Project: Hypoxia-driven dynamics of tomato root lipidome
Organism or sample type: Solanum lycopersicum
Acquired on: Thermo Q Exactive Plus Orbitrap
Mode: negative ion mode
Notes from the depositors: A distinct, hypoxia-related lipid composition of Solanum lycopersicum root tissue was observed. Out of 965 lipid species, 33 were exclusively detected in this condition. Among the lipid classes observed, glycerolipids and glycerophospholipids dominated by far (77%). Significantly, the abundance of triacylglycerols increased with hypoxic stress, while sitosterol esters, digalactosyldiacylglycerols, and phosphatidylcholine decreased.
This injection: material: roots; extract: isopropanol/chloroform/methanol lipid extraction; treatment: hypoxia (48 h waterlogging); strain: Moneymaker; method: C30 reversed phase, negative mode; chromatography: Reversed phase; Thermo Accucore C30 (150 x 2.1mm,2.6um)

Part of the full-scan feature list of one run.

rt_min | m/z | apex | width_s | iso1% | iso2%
4.06 | 113.023 | 7.5e4 | 3 | - | -
4.06 | 144.979 | 7.2e4 | 5 | - | -
4.11 | 100.924 | 3.1e5 | 4 | - | -
4.12 | 327.127 | 1.0e5 | 11 | - | -
4.12 | 144.980 | 6.5e4 | 5 | - | -
4.13 | 372.125 | 2.3e5 | 10 | 23 | -
4.13 | 115.915 | 8.9e4 | 12 | - | -
4.14 | 144.866 | 7.4e4 | 2 | - | -
4.15 | 134.894 | 3.5e5 | 4 | - | -
4.15 | 112.980 | 6.6e4 | 10 | - | -
4.16 | 118.923 | 4.8e5 | 6 | - | -
4.16 | 100.924 | 3.2e5 | 6 | - | -
4.16 | 144.917 | 9.9e4 | 13 | - | -
4.17 | 114.933 | 2.8e5 | 13 | 4 | -
4.18 | 130.928 | 2.0e5 | 11 | - | -
4.24 | 113.925 | 4.4e5 | 3 | - | -
4.28 | 100.924 | 2.8e5 | 2 | - | -
4.28 | 117.924 | 9.3e4 | 5 | - | -
4.30 | 144.916 | 1.0e5 | 20 | - | -
4.30 | 115.959 | 8.8e4 | 20 | - | -
4.30 | 144.978 | 8.6e4 | 14 | - | -
4.30 | 113.023 | 8.3e4 | 12 | - | -
4.31 | 134.893 | 4.0e5 | 3 | - | -
4.31 | 100.924 | 3.5e5 | 5 | - | -
4.31 | 131.914 | 3.0e5 | 17 | - | -
4.31 | 130.928 | 2.0e5 | 4 | - | -
4.31 | 568.362 | 1.5e5 | 15 | 36 | -
4.31 | 213.918 | 1.2e5 | 30 | 14 | -
4.31 | 112.980 | 6.2e4 | 12 | - | -
4.37 | 144.917 | 8.4e4 | 8 | - | -
4.38 | 101.932 | 3.0e5 | 4 | - | -
4.44 | 398.140 | 6.7e4 | 11 | - | -
4.45 | 117.924 | 1.1e5 | 9 | - | -
4.51 | 480.310 | 2.0e5 | 11 | 27 | -
4.53 | 115.959 | 7.9e4 | 2 | - | -
4.55 | 115.915 | 7.8e4 | 18 | - | -
4.56 | 144.867 | 6.7e4 | 3 | - | -
4.59 | 130.928 | 2.1e5 | 16 | - | -
4.59 | 117.924 | 1.2e5 | 20 | - | -
4.60 | 134.894 | 4.4e5 | 2 | - | -
4.60 | 144.979 | 8.8e4 | 10 | 12 | -
4.60 | 144.864 | 6.2e4 | 2 | - | -
4.63 | 117.918 | 3.9e5 | 39 | - | -
4.63 | 115.960 | 1.0e5 | 8 | - | -
4.63 | 134.893 | 4.4e5 | 6 | - | -
4.63 | 100.924 | 3.6e5 | 5 | - | -
4.63 | 114.933 | 3.5e5 | 24 | - | -
4.63 | 101.932 | 3.4e5 | 17 | - | -
4.63 | 131.914 | 3.1e5 | 13 | - | -
4.63 | 130.928 | 2.6e5 | 4 | - | -
4.63 | 134.921 | 1.4e5 | 46 | - | -
4.63 | 144.916 | 1.1e5 | 9 | - | -
4.63 | 115.915 | 9.5e4 | 9 | - | -
4.66 | 144.866 | 8.3e4 | 7 | - | -
4.67 | 115.879 | 8.6e4 | 8 | - | -
4.69 | 112.980 | 9.3e4 | 11 | - | -
4.69 | 112.945 | 8.7e4 | 8 | - | -
4.69 | 113.024 | 6.0e4 | 2 | - | -
4.70 | 134.894 | 3.5e5 | 2 | - | -
4.70 | 158.967 | 6.1e4 | 11 | - | -
4.71 | 112.980 | 9.6e4 | 10 | - | -
4.71 | 144.917 | 8.7e4 | 16 | - | -
4.73 | 130.928 | 2.0e5 | 5 | - | -
4.75 | 779.407 | 8.6e4 | 8 | - | -
4.77 | 100.924 | 3.3e5 | 15 | - | -
4.79 | 112.980 | 9.9e4 | 8 | - | -
4.80 | 113.024 | 8.7e4 | 2 | - | -
4.80 | 115.915 | 8.9e4 | 10 | - | -
4.80 | 158.968 | 6.5e4 | 11 | - | -
4.80 | 118.931 | 6.2e4 | 15 | - | -
4.81 | 117.918 | 3.6e5 | 5 | - | -
4.83 | 113.023 | 1.2e5 | 3 | - | -
4.84 | 118.923 | 4.1e5 | 2 | - | -
4.84 | 159.038 | 6.2e4 | 4 | - | -
4.85 | 134.894 | 3.9e5 | 4 | - | -
4.87 | 115.915 | 8.2e4 | 11 | - | -
4.88 | 158.968 | 9.2e4 | 11 | - | -
4.89 | 112.980 | 1.1e5 | 10 | - | -
4.90 | 158.981 | 6.7e4 | 13 | - | -
4.91 | 112.945 | 1.1e5 | 11 | - | -
4.91 | 158.909 | 7.2e4 | 13 | - | -
4.92 | 349.242 | 1.6e5 | 10 | - | -
4.92 | 114.989 | 9.1e4 | 30 | - | -
4.92 | 112.987 | 8.2e4 | 29 | - | -
4.92 | 325.238 | 6.4e4 | 11 | - | -
4.94 | 113.988 | 3.8e5 | 39 | - | -
4.94 | 136.890 | 1.8e5 | 141 | - | -
4.94 | 113.023 | 1.4e5 | 4 | - | -
4.94 | 112.980 | 1.3e5 | 8 | - | -
4.94 | 115.960 | 9.3e4 | 5 | - | -
4.94 | 144.978 | 6.9e4 | 7 | - | -
4.95 | 379.158 | 4.8e5 | 10 | 21 | 3
4.95 | 265.144 | 1.4e5 | 15 | - | -
4.95 | 279.233 | 1.3e5 | 9 | 25 | -
4.96 | 134.893 | 4.4e5 | 10 | - | -
4.97 | 158.968 | 9.8e4 | 12 | - | -
4.97 | 115.915 | 9.1e4 | 8 | - | -
4.97 | 248.960 | 6.0e4 | 19 | - | -
4.97 | 341.857 | 1.1e5 | 55 | - | -
4.97 | 115.880 | 6.4e4 | 5 | - | -
4.98 | 112.981 | 1.0e5 | 4 | - | -
4.98 | 144.917 | 7.1e4 | 5 | - | -
4.99 | 538.133 | 9.9e4 | 21 | - | -
5.00 | 226.978 | 4.7e5 | 28 | - | -
5.02 | 148.938 | 7.4e4 | 52 | - | -
5.04 | 115.879 | 9.2e4 | 18 | - | -
5.04 | 144.866 | 8.1e4 | 14 | - | -
5.05 | 117.918 | 4.1e5 | 12 | - | -
5.05 | 100.924 | 3.0e5 | 2 | - | -
5.05 | 115.915 | 9.0e4 | 6 | - | -
5.05 | 313.239 | 7.8e4 | 8 | 23 | -
5.05 | 591.261 | 7.2e4 | 11 | - | -
5.07 | 113.024 | 7.0e4 | 5 | - | -
5.09 | 100.924 | 3.0e5 | 2 | - | -
5.10 | 386.140 | 1.1e5 | 11 | - | -
5.11 | 131.914 | 3.0e5 | 23 | - | -
5.14 | 101.923 | 1.1e5 | 52 | - | -
5.14 | 144.979 | 8.5e4 | 9 | - | -
5.15 | 113.023 | 1.0e5 | 8 | - | -
5.15 | 115.915 | 9.9e4 | 3 | - | -
5.15 | 112.981 | 9.2e4 | 12 | - | -
5.16 | 134.921 | 1.5e5 | 16 | - | -
5.16 | 144.917 | 1.0e5 | 25 | - | -
5.16 | 115.959 | 1.0e5 | 9 | 14 | -
5.16 | 135.894 | 7.5e4 | 17 | - | -
5.17 | 134.893 | 4.9e5 | 9 | - | -
5.17 | 117.918 | 4.1e5 | 15 | - | -
5.17 | 101.932 | 3.8e5 | 23 | - | -
5.17 | 114.933 | 3.6e5 | 64 | - | -
5.17 | 131.914 | 3.0e5 | 3 | - | -
5.17 | 130.928 | 2.5e5 | 30 | - | -
5.17 | 117.924 | 1.2e5 | 27 | - | -
5.17 | 102.930 | 9.2e4 | 25 | - | -
5.19 | 265.144 | 1.6e5 | 8 | 25 | -
5.19 | 144.978 | 8.1e4 | 9 | - | -
5.20 | 115.916 | 7.0e4 | 5 | - | -
5.21 | 112.945 | 8.6e4 | 13 | - | -
5.23 | 259.901 | 3.0e5 | 324 | 9 | -
5.23 | 256.906 | 1.5e5 | 324 | - | -
5.23 | 115.915 | 1.0e5 | 11 | - | -
5.23 | 115.879 | 8.8e4 | 13 | - | -
5.23 | 144.865 | 8.3e4 | 13 | - | -
5.23 | 112.981 | 8.2e4 | 8 | - | -
5.23 | 128.927 | 6.8e4 | 21 | - | -
5.23 | 128.958 | 6.4e4 | 68 | - | -
5.23 | 340.859 | 5.9e4 | 3 | - | -
5.24 | 144.917 | 1.1e5 | 8 | - | -
5.26 | 131.914 | 2.7e5 | 9 | - | -
5.26 | 335.912 | 7.6e4 | 42 | 25 | -
5.27 | 100.924 | 2.9e5 | 7 | - | -
5.28 | 144.917 | 9.3e4 | 8 | - | -
5.34 | 134.893 | 4.5e5 | 6 | - | -
5.34 | 117.918 | 3.5e5 | 16 | - | -
5.34 | 117.924 | 1.1e5 | 24 | - | -
5.34 | 116.924 | 6.2e4 | 30 | - | -
5.34 | 299.259 | 6.1e4 | 10 | 19 | -
5.38 | 448.156 | 6.8e4 | 12 | - | -
5.39 | 115.915 | 8.0e4 | 10 | - | -
5.39 | 112.980 | 6.5e4 | 7 | - | -
5.40 | 134.921 | 1.2e5 | 13 | - | -
5.40 | 144.916 | 9.7e4 | 20 | - | -
5.43 | 115.878 | 7.4e4 | 4 | - | -
5.44 | 118.923 | 4.9e5 | 8 | - | -
5.46 | 112.980 | 6.2e4 | 7 | - | -
5.46 | 101.940 | 1.6e5 | 35 | - | -
5.47 | 134.893 | 4.0e5 | 4 | - | -
5.47 | 100.924 | 3.2e5 | 5 | - | -
5.47 | 113.023 | 9.1e4 | 4 | - | -
5.47 | 301.904 | 7.7e4 | 56 | - | -
5.47 | 115.960 | 7.5e4 | 4 | - | -
5.50 | 144.866 | 6.7e4 | 3 | - | -
5.53 | 131.914 | 2.3e5 | 3 | - | -
5.53 | 112.980 | 6.5e4 | 12 | - | -
5.53 | 115.915 | 8.2e4 | 5 | - | -
5.55 | 130.928 | 1.8e5 | 5 | - | -
5.55 | 115.960 | 7.6e4 | 6 | - | -
5.55 | 144.978 | 7.3e4 | 17 | - | -
5.57 | 131.914 | 2.3e5 | 3 | - | -
5.59 | 100.924 | 2.6e5 | 4 | - | -
5.61 | 130.928 | 2.0e5 | 9 | - | -
5.61 | 134.921 | 1.3e5 | 34 | - | -
5.61 | 128.927 | 5.9e4 | 33 | - | -
5.64 | 134.893 | 4.4e5 | 6 | - | -
5.64 | 101.932 | 3.2e5 | 6 | - | -
5.64 | 115.879 | 7.9e4 | 12 | - | -
5.64 | 115.915 | 7.4e4 | 7 | - | -
5.64 | 112.945 | 6.9e4 | 11 | - | -
5.66 | 131.914 | 2.5e5 | 5 | - | -
5.67 | 146.922 | 1.1e5 | 3 | - | -
5.67 | 179.891 | 7.2e4 | 54 | - | -
5.68 | 144.917 | 9.1e4 | 21 | - | -
5.68 | 144.866 | 7.6e4 | 11 | - | -
5.68 | 112.980 | 7.2e4 | 16 | - | -
5.69 | 115.915 | 8.0e4 | 14 | - | -
5.72 | 100.924 | 3.1e5 | 2 | - | -
5.74 | 144.980 | 6.0e4 | 2 | - | -
5.74 | 115.960 | 6.0e4 | 2 | - | -
5.80 | 117.924 | 9.8e4 | 9 | - | -
5.81 | 134.893 | 4.4e5 | 8 | - | -
5.81 | 131.914 | 2.7e5 | 35 | - | -
5.81 | 144.866 | 7.7e4 | 11 | - | -
5.81 | 112.945 | 7.5e4 | 13 | - | -
5.82 | 257.908 | 2.5e5 | 53 | 4 | -
5.82 | 130.928 | 1.9e5 | 9 | - | -
5.82 | 115.879 | 7.9e4 | 11 | - | -
5.83 | 134.894 | 4.5e5 | 3 | - | -
5.84 | 117.918 | 3.7e5 | 23 | - | -
5.84 | 417.876 | 1.8e5 | 50 | 42 | -
5.84 | 115.915 | 8.5e4 | 7 | - | -
5.84 | 213.918 | 8.0e4 | 42 | - | -
5.84 | 244.849 | 7.7e4 | 55 | - | -
5.85 | 144.917 | 1.0e5 | 14 | - | -
5.85 | 144.978 | 6.8e4 | 8 | - | -
5.85 | 293.870 | 6.3e4 | 24 | - | -
5.88 | 100.924 | 2.8e5 | 6 | - | -
5.88 | 115.959 | 7.9e4 | 7 | - | -
5.88 | 115.915 | 7.3e4 | 10 | - | -
5.89 | 144.917 | 8.2e4 | 12 | - | -
5.90 | 158.990 | 7.4e4 | 11 | - | -
5.91 | 112.980 | 1.1e5 | 11 | - | -
5.92 | 113.024 | 9.5e4 | 4 | - | -
5.92 | 158.967 | 7.2e4 | 5 | - | -
5.95 | 501.314 | 6.3e4 | 18 | - | -
5.96 | 158.968 | 7.6e4 | 11 | - | -
5.98 | 133.922 | 4.4e5 | 19 | - | -
5.98 | 112.980 | 1.1e5 | 7 | - | -
5.98 | 384.161 | 6.6e4 | 20 | - | -
6.00 | 112.980 | 1.1e5 | 5 | - | -
6.01 | 117.924 | 1.1e5 | 45 | - | -
6.04 | 134.894 | 2.9e5 | 3 | - | -
6.04 | 112.989 | 8.5e4 | 24 | - | -
6.04 | 144.916 | 7.3e4 | 9 | - | -
6.04 | 144.917 | 6.2e4 | 6 | - | -
6.04 | 144.867 | 6.1e4 | 3 | - | -
6.05 | 130.928 | 2.0e5 | 13 | - | -
6.05 | 113.024 | 9.5e4 | 4 | - | -
6.05 | 112.946 | 7.9e4 | 3 | - | -
6.05 | 115.960 | 6.2e4 | 11 | - | -
6.10 | 115.879 | 7.2e4 | 8 | - | -
6.11 | 112.980 | 1.5e5 | 9 | - | -
6.11 | 112.945 | 1.3e5 | 5 | - | -
6.11 | 112.987 | 1.2e5 | 27 | - | -
6.11 | 115.915 | 7.9e4 | 16 | - | -
6.12 | 113.988 | 4.2e5 | 17 | - | -
6.12 | 158.967 | 9.6e4 | 5 | - | -
6.14 | 113.023 | 1.4e5 | 4 | - | -
6.16 | 514.133 | 1.8e5 | 12 | 47 | 13
6.16 | 146.922 | 1.4e5 | 22 | - | -
6.16 | 112.980 | 1.3e5 | 11 | - | -
6.16 | 112.946 | 1.0e5 | 3 | - | -
6.16 | 301.238 | 6.3e4 | 9 | 23 | -
6.17 | 248.960 | 1.6e5 | 10 | - | -
6.17 | 255.233 | 7.7e4 | 10 | 20 | -
6.19 | 113.988 | 4.0e5 | 92 | - | -
6.19 | 112.945 | 1.2e5 | 4 | - | -
6.19 | 180.972 | 7.3e4 | 23 | - | -
6.19 | 115.878 | 7.3e4 | 5 | - | -
6.19 | 115.915 | 6.3e4 | 13 | - | -
6.20 | 113.925 | 4.9e5 | 7 | - | -
6.21 | 158.990 | 8.3e4 | 39 | - | -
6.22 | 112.980 | 1.2e5 | 9 | - | -
6.22 | 115.915 | 6.7e4 | 10 | - | -
6.26 | 113.023 | 1.4e5 | 5 | - | -
6.26 | 115.959 | 7.7e4 | 9 | - | -
6.26 | 144.978 | 6.4e4 | 7 | - | -
6.28 | 144.916 | 6.8e4 | 8 | - | -
6.29 | 117.918 | 3.4e5 | 26 | - | -
6.29 | 130.928 | 2.1e5 | 13 | - | -
6.31 | 112.980 | 9.6e4 | 10 | - | -
6.32 | 113.023 | 1.1e5 | 2 | - | -
6.33 | 133.922 | 4.4e5 | 7 | - | -
6.35 | 118.923 | 4.1e5 | 3 | - | -
6.38 | 134.894 | 3.3e5 | 2 | - | -
6.38 | 113.023 | 1.2e5 | 3 | - | -
6.38 | 115.960 | 6.8e4 | 5 | - | -
6.38 | 158.968 | 6.3e4 | 7 | - | -
6.40 | 112.946 | 1.0e5 | 3 | - | -
6.41 | 596.393 | 1.1e5 | 10 | 38 | -
6.41 | 112.980 | 1.3e5 | 7 | - | -
6.41 | 158.909 | 6.1e4 | 8 | - | -
6.42 | 540.149 | 1.2e5 | 18 | 47 | -
6.42 | 112.945 | 1.2e5 | 12 | - | -
6.43 | 118.923 | 4.1e5 | 5 | - | -
6.43 | 158.967 | 6.7e4 | 5 | - | -
6.44 | 381.174 | 4.6e5 | 18 | 19 | 5
6.44 | 103.039 | 8.1e4 | 137 | - | -
6.44 | 115.915 | 7.9e4 | 15 | - | -
6.44 | 159.038 | 6.5e4 | 7 | - | -
6.45 | 112.980 | 1.3e5 | 7 | - | -
6.45 | 112.981 | 9.5e4 | 5 | - | -
6.45 | 281.249 | 7.4e4 | 7 | 31 | -
6.48 | 113.023 | 1.4e5 | 7 | - | -
6.49 | 115.959 | 8.7e4 | 13 | - | -
6.51 | 100.924 | 3.0e5 | 12 | - | -
6.51 | 115.880 | 7.7e4 | 4 | - | -
6.52 | 144.916 | 9.0e4 | 25 | - | -
6.52 | 102.930 | 8.8e4 | 37 | - | -
6.55 | 117.918 | 3.5e5 | 13 | - | -
6.55 | 114.933 | 3.2e5 | 53 | - | -
6.55 | 131.914 | 2.7e5 | 36 | - | -
6.55 | 213.918 | 6.1e4 | 15 | - | -
6.56 | 115.878 | 8.1e4 | 11 | - | -
6.56 | 144.865 | 7.7e4 | 14 | - | -
6.56 | 781.475 | 6.5e4 | 7 | 50 | -
6.59 | 257.908 | 2.0e5 | 29 | - | -
6.60 | 499.364 | 1.3e5 | 24 | - | -
6.61 | 118.923 | 4.8e5 | 4 | - | -
6.61 | 101.940 | 1.4e5 | 52 | - | -
6.61 | 115.880 | 6.6e4 | 2 | - | -
6.61 | 244.849 | 6.2e4 | 17 | - | -
6.61 | 144.867 | 6.1e4 | 2 | - | -
6.63 | 509.344 | 1.0e5 | 10 | 23 | -
6.66 | 508.341 | 3.5e5 | 10 | - | -
6.66 | 117.924 | 8.9e4 | 3 | - | -
6.67 | 118.923 | 4.7e5 | 2 | - | -
6.67 | 260.899 | 8.3e4 | 134 | - | -
6.67 | 293.870 | 5.9e4 | 33 | 20 | -
6.69 | 112.980 | 7.7e4 | 6 | - | -
6.70 | 144.979 | 6.6e4 | 7 | - | -
6.71 | 134.894 | 4.1e5 | 2 | - | -
6.73 | 100.924 | 3.1e5 | 24 | - | -
6.73 | 130.928 | 2.3e5 | 22 | - | -
6.73 | 112.946 | 8.9e4 | 9 | - | -
6.73 | 144.867 | 6.8e4 | 4 | - | -
6.74 | 118.923 | 4.9e5 | 9 | - | -
6.74 | 101.932 | 3.2e5 | 15 | - | -
6.75 | 112.980 | 1.2e5 | 7 | - | -
6.75 | 113.023 | 1.2e5 | 7 | - | -
6.75 | 117.924 | 1.1e5 | 12 | - | -
6.75 | 115.915 | 9.6e4 | 25 | - | -
6.75 | 115.960 | 8.0e4 | 11 | - | -
6.75 | 158.967 | 6.8e4 | 8 | - | -
6.76 | 117.918 | 3.9e5 | 35 | - | -
6.79 | 102.930 | 8.6e4 | 44 | - | -
6.79 | 158.967 | 6.3e4 | 14 | - | -
6.80 | 115.879 | 8.8e4 | 15 | - | -
6.80 | 144.916 | 8.2e4 | 13 | - | -
6.80 | 119.923 | 7.6e4 | 52 | - | -
6.81 | 127.039 | 6.0e4 | 13 | - | -
6.83 | 144.917 | 7.2e4 | 7 | - | -
6.86 | 130.928 | 2.4e5 | 3 | - | -
6.87 | 101.932 | 3.9e5 | 12 | - | -
6.87 | 144.980 | 7.4e4 | 8 | - | -
6.87 | 128.927 | 7.1e4 | 49 | - | -
6.89 | 130.928 | 2.1e5 | 3 | - | -
6.90 | 113.023 | 1.3e5 | 4 | - | -
6.90 | 115.915 | 1.0e5 | 16 | - | -
6.92 | 279.072 | 1.3e5 | 7 | - | -
6.92 | 112.945 | 1.1e5 | 15 | - | -
6.92 | 128.034 | 6.9e4 | 10 | - | -
6.94 | 309.207 | 1.2e5 | 7 | 22 | -
6.96 | 414.172 | 2.0e5 | 18 | 31 | 5
6.96 | 158.981 | 6.2e4 | 20 | - | -
6.96 | 112.987 | 1.3e5 | 9 | - | -
6.96 | 147.920 | 1.1e5 | 152 | - | -
6.96 | 369.174 | 1.1e5 | 17 | 25 | -
6.98 | 130.928 | 2.1e5 | 3 | - | -
6.98 | 112.980 | 1.5e5 | 16 | - | -
6.98 | 113.024 | 1.1e5 | 5 | - | -
6.98 | 144.916 | 9.3e4 | 12 | - | -
6.98 | 158.990 | 8.6e4 | 10 | - | -
6.98 | 158.968 | 8.2e4 | 12 | - | -
6.99 | 113.023 | 1.6e5 | 4 | - | -
6.99 | 115.959 | 8.7e4 | 5 | - | -
6.99 | 112.946 | 7.9e4 | 2 | - | -
6.99 | 144.978 | 7.4e4 | 4 | - | -
6.99 | 159.039 | 6.6e4 | 5 | - | -
6.99 | 248.960 | 5.9e4 | 8 | - | -
7.01 | 144.917 | 7.6e4 | 11 | - | -
7.04 | 115.915 | 8.9e4 | 9 | - | -
7.05 | 134.893 | 4.1e5 | 6 | - | -
7.05 | 100.924 | 3.0e5 | 4 | - | -
7.07 | 101.932 | 3.0e5 | 3 | - | -
7.07 | 118.923 | 4.9e5 | 4 | - | -
7.07 | 134.921 | 1.4e5 | 68 | - | -
7.07 | 113.023 | 1.1e5 | 4 | - | -
7.07 | 144.916 | 8.6e4 | 12 | - | -
7.12 | 115.915 | 8.2e4 | 11 | - | -
7.12 | 112.946 | 7.0e4 | 4 | - | -
7.14 | 118.923 | 4.6e5 | 5 | - | -
7.14 | 130.928 | 2.2e5 | 14 | - | -
7.14 | 112.980 | 9.2e4 | 6 | - | -
7.14 | 115.960 | 8.8e4 | 2 | - | -
7.14 | 144.979 | 7.5e4 | 2 | - | -
7.15 | 561.380 | 1.2e5 | 9 | 38 | 10
7.16 | 115.959 | 7.7e4 | 10 | - | -
7.17 | 605.406 | 1.4e5 | 8 | 40 | -
7.21 | 144.917 | 7.7e4 | 10 | - | -
7.25 | 113.023 | 1.2e5 | 10 | - | -
7.25 | 144.978 | 7.0e4 | 7 | - | -
7.27 | 134.893 | 4.3e5 | 15 | - | -
7.27 | 100.925 | 2.8e5 | 11 | - | -
7.28 | 117.918 | 3.3e5 | 10 | - | -
7.28 | 113.023 | 9.7e4 | 3 | - | -
7.28 | 112.980 | 9.1e4 | 10 | - | -
7.28 | 115.915 | 8.3e4 | 6 | - | -
7.32 | 118.923 | 4.4e5 | 5 | - | -
7.32 | 144.917 | 8.7e4 | 8 | - | -
7.36 | 115.915 | 7.9e4 | 6 | - | -
7.40 | 112.980 | 8.6e4 | 12 | - | -
